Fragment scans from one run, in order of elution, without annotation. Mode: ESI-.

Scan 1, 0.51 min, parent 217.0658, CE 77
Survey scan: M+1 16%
217.0658:100 167.9456:10 165.6431:8 179.7081:8 84.2263:8 91.5910:8 132.8105:7 118.3865:7 110.9693:7 178.4221:7 60.1253:7 77.4438:7 54.6965:7 119.5648:7

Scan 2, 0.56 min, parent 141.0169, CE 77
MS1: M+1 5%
59.0139:100

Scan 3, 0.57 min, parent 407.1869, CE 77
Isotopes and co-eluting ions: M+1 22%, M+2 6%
325.1846:100 79.9574:21 119.0504:8 183.0122:6 326.1878:2

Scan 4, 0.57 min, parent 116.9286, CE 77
116.9287:100 99.9259:32 100.9259:1 59.0139:1

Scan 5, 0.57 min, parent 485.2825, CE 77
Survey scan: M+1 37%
485.2807:100 96.9602:33 79.9574:22 95.9524:7 62.9642:6 53.9209:4 122.9759:3 311.1693:3 78.9591:2 61.9885:2 80.9653:1 325.1851:1 469.2513:1 98.9562:1

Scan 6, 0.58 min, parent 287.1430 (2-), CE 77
96.9602:100 287.1431:53 79.9574:23 477.3255:15 478.3290:4 95.9523:2

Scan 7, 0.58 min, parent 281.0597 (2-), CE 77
96.9602:100 79.9574:43 281.0597:40 241.0812:11 98.9560:9 464.3137:7 482.1621:4 95.9524:4 241.5824:3 81.9531:2

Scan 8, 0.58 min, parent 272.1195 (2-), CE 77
96.9602:100 79.9574:28 272.1196:16 152.9865:11 449.2943:9 95.9524:7 391.2527:6 447.2785:3

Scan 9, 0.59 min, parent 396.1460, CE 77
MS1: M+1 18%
311.1690:100 79.9574:18 61.9884:14 119.0503:7 183.0123:6 298.1564:4 312.1724:3

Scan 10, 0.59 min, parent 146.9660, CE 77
61.9884:100 45.9935:3

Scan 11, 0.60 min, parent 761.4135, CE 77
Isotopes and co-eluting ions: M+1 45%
510.2883:100 508.2823:94 509.2834:69 232.1349:64 511.2907:61 233.1382:48 318.1475:21 525.2794:21 507.9111:19 701.4251:16 420.4580:16 524.2802:16 319.1489:15 85.0189:15

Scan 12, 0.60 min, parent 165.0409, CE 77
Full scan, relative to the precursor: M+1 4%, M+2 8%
149.0097:100 74.9908:29 165.0410:28 93.0014:10 75.9623:10 59.9674:6 91.0222:4

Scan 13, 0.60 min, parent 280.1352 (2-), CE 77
96.9602:100 280.1354:58 79.9574:28 463.3101:17 464.3135:4 95.9524:3 152.9865:3

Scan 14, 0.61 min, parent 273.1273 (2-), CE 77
96.9602:100 273.1274:56 79.9574:22 449.2944:16 95.9524:4 450.2976:3

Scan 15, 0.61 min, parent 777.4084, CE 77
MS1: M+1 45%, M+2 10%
524.2776:100 526.2851:98 525.2812:81 527.2860:72 371.0219:27 204.1397:25 500.5732:19 236.1871:19 176.2047:16 153.0751:15

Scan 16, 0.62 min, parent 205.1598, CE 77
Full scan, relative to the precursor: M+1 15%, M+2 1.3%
205.1598:100 61.9884:1

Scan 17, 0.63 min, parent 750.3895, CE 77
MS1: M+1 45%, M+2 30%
374.2444:100 375.2476:79 524.2767:52 232.1344:5 204.1395:4 508.2816:3 506.2660:3 318.1466:3 525.2800:2

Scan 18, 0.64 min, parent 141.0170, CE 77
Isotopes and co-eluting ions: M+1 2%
59.0139:100

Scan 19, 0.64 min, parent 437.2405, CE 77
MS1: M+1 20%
61.9884:100

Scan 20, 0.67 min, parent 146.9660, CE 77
61.9884:100 45.9935:3

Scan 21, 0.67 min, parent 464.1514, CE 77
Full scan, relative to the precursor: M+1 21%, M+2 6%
61.9884:100 89.0244:7

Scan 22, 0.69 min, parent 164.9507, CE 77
149.0096:100 74.9908:30 75.9622:8 93.0014:7 59.9673:6 91.0221:4 79.9574:4

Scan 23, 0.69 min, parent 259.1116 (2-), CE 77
96.9601:100 259.1117:45 79.9574:26 421.2631:17 95.9524:3 422.2641:3

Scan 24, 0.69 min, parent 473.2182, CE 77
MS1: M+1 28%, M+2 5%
59.0139:100

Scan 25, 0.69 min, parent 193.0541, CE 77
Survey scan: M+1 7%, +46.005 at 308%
79.9574:100 193.0542:86 162.9539:39 190.9489:32 177.0558:15 149.0607:11 80.9653:11 146.8639:9 178.0274:9 149.0977:7 124.9800:6 126.9775:6 135.0450:5 129.0927:5

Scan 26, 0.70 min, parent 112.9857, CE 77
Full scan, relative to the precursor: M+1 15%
68.9958:100 41.0033:70 112.9885:42 84.9931:24 40.0193:3

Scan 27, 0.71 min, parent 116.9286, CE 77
116.9287:100 99.9259:31 100.9259:1 59.0138:1 73.0295:1

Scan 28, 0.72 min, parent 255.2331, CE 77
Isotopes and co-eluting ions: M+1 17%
255.2330:100 255.1975:1 255.2686:1 255.2609:1

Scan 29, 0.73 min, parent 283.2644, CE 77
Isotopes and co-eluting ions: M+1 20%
283.2645:100 283.2240:1

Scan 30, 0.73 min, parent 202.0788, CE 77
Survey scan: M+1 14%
59.0139:100 68.9885:37 80.7138:35 194.5186:35 67.8401:34 122.2182:34 55.1329:34 153.1365:33 74.2006:31

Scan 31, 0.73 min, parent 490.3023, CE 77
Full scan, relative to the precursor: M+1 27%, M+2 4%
61.9884:100

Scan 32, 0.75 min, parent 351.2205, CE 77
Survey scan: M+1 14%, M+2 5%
255.2332:100 236.1055:60 221.1549:52 61.9884:49 182.9303:21 220.1472:20 293.1757:11 59.0139:8 171.1392:5 71.0140:5 269.2125:5 146.9662:4 278.1062:4 96.9602:4

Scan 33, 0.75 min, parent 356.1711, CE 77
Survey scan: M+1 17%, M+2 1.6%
61.9884:100

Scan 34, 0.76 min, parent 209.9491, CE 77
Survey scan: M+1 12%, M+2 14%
61.9884:100 209.9491:29

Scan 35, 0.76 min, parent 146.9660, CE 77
61.9884:100 45.9935:3

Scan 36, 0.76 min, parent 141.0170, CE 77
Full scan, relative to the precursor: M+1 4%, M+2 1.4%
59.0139:100

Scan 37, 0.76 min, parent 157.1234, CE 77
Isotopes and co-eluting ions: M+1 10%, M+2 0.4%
157.1234:100 59.0139:4

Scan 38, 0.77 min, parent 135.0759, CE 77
135.0760:100 106.0777:4 89.0430:3 109.9421:1 107.0502:1 90.0825:1 77.0042:1 125.1341:1

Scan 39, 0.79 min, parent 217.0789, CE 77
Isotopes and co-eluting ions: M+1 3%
135.0759:100 59.0139:28 80.9652:9 79.9574:8 174.9925:6 61.9884:2

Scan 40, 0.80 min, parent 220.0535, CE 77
61.9884:100 135.0760:17 101.9809:6

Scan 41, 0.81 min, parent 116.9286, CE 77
116.9287:100 99.9259:32 59.0140:1 100.9261:1

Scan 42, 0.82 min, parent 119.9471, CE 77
79.9574:100 61.9884:63 45.9935:5 119.9474:4 89.9655:3

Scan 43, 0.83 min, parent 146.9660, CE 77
61.9884:100 45.9935:3

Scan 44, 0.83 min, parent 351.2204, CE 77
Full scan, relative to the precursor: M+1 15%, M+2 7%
255.2331:100 135.0760:31 193.0344:10 61.9884:8 96.9603:4 148.9561:4 195.0317:3 74.9621:3 59.0140:3 79.9574:3 89.9490:2 192.9457:2 256.2360:2 269.2490:2

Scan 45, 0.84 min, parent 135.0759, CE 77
135.0760:100 106.0777:4 89.0431:2 63.9943:1

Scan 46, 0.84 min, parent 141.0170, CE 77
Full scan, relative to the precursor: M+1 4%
59.0139:100

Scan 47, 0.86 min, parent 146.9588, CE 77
61.9884:100 45.9935:3

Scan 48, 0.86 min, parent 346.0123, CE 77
135.0760:100 193.0346:51 144.9618:41 188.9516:34 61.9884:7 74.9618:5 89.9491:3 228.9445:3 92.9282:2

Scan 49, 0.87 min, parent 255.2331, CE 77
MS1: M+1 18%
255.2331:100 255.1975:1 255.2685:1

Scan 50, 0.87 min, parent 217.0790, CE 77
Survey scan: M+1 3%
135.0760:100 59.0139:10 80.9653:5 79.9574:3

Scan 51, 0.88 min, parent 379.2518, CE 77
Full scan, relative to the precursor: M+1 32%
283.2644:100 61.9884:67 135.0759:16 59.0139:15 146.9666:6 169.1201:6 79.9574:5 304.1212:5 119.9472:4

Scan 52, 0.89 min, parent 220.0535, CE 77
61.9884:100 135.0760:19 101.9809:6

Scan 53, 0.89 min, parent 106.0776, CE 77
106.0777:100 59.9965:18

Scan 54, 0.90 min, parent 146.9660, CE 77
61.9884:100 45.9935:3

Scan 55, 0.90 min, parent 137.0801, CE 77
137.0802:100 111.9376:52 93.0346:31 79.9575:12 94.9807:9 61.9883:9 76.9701:6 78.9591:4 109.9421:4 77.9656:4 65.9986:4 110.9453:3 106.0776:3 41.9985:2

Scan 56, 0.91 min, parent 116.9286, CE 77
116.9287:100 99.9259:31 73.0181:1 100.9261:1 71.0140:1

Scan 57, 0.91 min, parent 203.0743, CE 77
158.9778:100 117.9289:23 189.0771:21 102.9285:18 113.0091:17 64.9536:17 59.0140:17

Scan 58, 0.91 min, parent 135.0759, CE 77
135.0760:100 89.0430:3 106.0775:2 75.0617:1

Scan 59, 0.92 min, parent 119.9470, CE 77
79.9574:100 61.9884:67 45.9935:6 119.9473:5 89.9657:2

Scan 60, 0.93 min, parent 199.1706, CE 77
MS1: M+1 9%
199.1704:100 61.9884:1

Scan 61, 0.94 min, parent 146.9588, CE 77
61.9884:100 45.9935:3

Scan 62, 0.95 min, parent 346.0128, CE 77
135.0760:100 193.0345:58 144.9619:47 188.9516:34 61.9884:6 74.9619:6 228.9444:4 92.9281:3 89.9490:2

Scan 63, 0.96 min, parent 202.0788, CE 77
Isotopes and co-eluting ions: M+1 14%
158.9775:100 59.0139:37 135.0762:9 137.9409:8 121.0301:7 117.9289:7 79.9575:6 80.9654:5 129.0560:5 160.9568:5 61.9883:5 118.0154:3 115.1303:3 99.8858:3

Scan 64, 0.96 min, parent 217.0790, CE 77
135.0760:100 59.0139:9 80.9652:4 79.9574:3 61.9884:2 142.9904:2

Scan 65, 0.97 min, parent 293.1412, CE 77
135.0760:100 221.1548:7 175.0684:7 236.1057:6 220.1471:4 61.9884:4 59.0139:3

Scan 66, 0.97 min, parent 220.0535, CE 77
61.9884:100 135.0760:19 101.9809:8 116.9681:2

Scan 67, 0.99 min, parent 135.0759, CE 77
135.0760:100 106.0777:3 89.0430:2 90.0827:1

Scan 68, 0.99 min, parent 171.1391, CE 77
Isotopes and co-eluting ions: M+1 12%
171.1391:100 126.9958:1

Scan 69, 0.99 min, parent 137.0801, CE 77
137.0802:100 79.9574:44 111.9376:40 94.9806:11 61.9884:7 93.0346:7 76.9701:5 110.9455:4 78.9590:3 64.9704:3 41.9985:3 66.0098:3 99.9257:2 106.0777:2

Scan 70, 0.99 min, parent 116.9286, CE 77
116.9287:100 99.9258:30 59.0139:1 100.9260:1

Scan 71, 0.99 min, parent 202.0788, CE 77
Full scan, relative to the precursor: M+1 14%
158.9773:100 59.0140:38 160.9567:22 131.8627:21 74.0570:18

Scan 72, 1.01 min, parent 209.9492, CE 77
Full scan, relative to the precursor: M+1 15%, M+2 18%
61.9884:100 209.9491:27

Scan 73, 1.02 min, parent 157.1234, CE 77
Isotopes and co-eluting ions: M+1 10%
157.1235:100 59.0139:4

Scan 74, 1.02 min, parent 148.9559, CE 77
61.9884:100 63.9926:93 118.9079:41 79.9575:36 78.9189:30 121.0298:30 41.9985:15 45.9936:10 89.8956:9 91.0206:7

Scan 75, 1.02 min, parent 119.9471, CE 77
61.9884:100 79.9574:93 45.9935:9 119.9471:7 89.9654:3

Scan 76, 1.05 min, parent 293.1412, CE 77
135.0760:100 221.1550:13 61.9884:12 59.0139:11 236.1054:10 122.9759:7 220.1471:6 175.0681:5 79.9575:4 91.0402:3 174.9928:3 293.1408:2

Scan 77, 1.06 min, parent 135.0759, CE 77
135.0760:100 106.0777:4 89.0431:2 80.9320:1 52.0176:1 91.0911:1

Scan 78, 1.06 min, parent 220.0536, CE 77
61.9884:100 135.0760:18 101.9809:7 116.9682:2 127.8896:2

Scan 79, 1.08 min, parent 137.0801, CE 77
137.0803:100 111.9377:72 94.9807:14 79.9575:13 61.9884:12 93.0348:8 110.9456:8 76.9700:7 65.9986:6 66.0097:5 109.9420:5 77.9656:4 78.9590:4 99.9259:3

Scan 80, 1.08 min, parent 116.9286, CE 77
116.9287:100 99.9259:29 59.0139:1

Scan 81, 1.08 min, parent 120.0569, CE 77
61.9884:100 79.9574:85 120.0570:38 45.9935:8 91.0586:4

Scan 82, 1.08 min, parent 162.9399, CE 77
61.9884:100 118.9927:19 45.9935:4 116.9212:3 68.0255:2

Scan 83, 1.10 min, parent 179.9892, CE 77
179.9890:100 68.9958:24 148.0406:23 61.9884:3 45.9935:3 112.0018:2 66.0098:2 94.9250:2 41.9984:2 159.0071:2 166.2131:2 168.9579:1

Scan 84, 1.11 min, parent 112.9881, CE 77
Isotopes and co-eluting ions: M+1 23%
68.9958:100 41.0033:34 112.9881:13 84.9932:9 95.9523:6 40.0193:2

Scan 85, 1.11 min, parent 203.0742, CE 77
158.9777:100 122.8604:47 87.8670:46 108.8689:45 56.9917:44

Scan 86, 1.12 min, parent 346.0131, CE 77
135.0759:100 193.0345:57 144.9618:46 188.9516:33 61.9884:10 74.9620:7 89.9491:4 146.9663:3 192.9590:3 228.9444:3 59.0139:3 92.9283:2

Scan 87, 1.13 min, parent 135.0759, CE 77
135.0760:100 106.0776:3 89.0431:2 109.9422:1 99.8611:1 89.0836:1

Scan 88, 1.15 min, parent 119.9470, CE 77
61.9884:100 79.9574:74 91.0587:49 119.9473:10 45.9935:7 63.9705:3

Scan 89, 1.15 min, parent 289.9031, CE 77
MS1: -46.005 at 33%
61.9884:100 144.9618:15 135.9210:11 146.9661:8 188.9514:5 74.0072:4 59.0140:3 119.9472:3

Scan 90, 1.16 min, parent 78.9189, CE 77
78.9189:100

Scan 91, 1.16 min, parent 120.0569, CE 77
120.0570:100 61.9884:22 91.0586:14 79.9574:11 45.9935:1 60.9887:1 86.9732:1 45.9619:1 66.8875:1

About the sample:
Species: Mus musculus
Acquired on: Thermo orbitrap exploris 240
Preparation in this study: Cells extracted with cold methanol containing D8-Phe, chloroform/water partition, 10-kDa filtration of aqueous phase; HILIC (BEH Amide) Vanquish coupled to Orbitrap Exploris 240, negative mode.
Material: differentiated brown adipocytes
Treatment: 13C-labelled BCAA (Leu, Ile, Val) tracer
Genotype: MBC knockout
Time: 6 h
Run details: chromatography: HILIC; ACQUITY UPLC BEH Amide (100 × 2.1mm, 1.7um)
Dataset: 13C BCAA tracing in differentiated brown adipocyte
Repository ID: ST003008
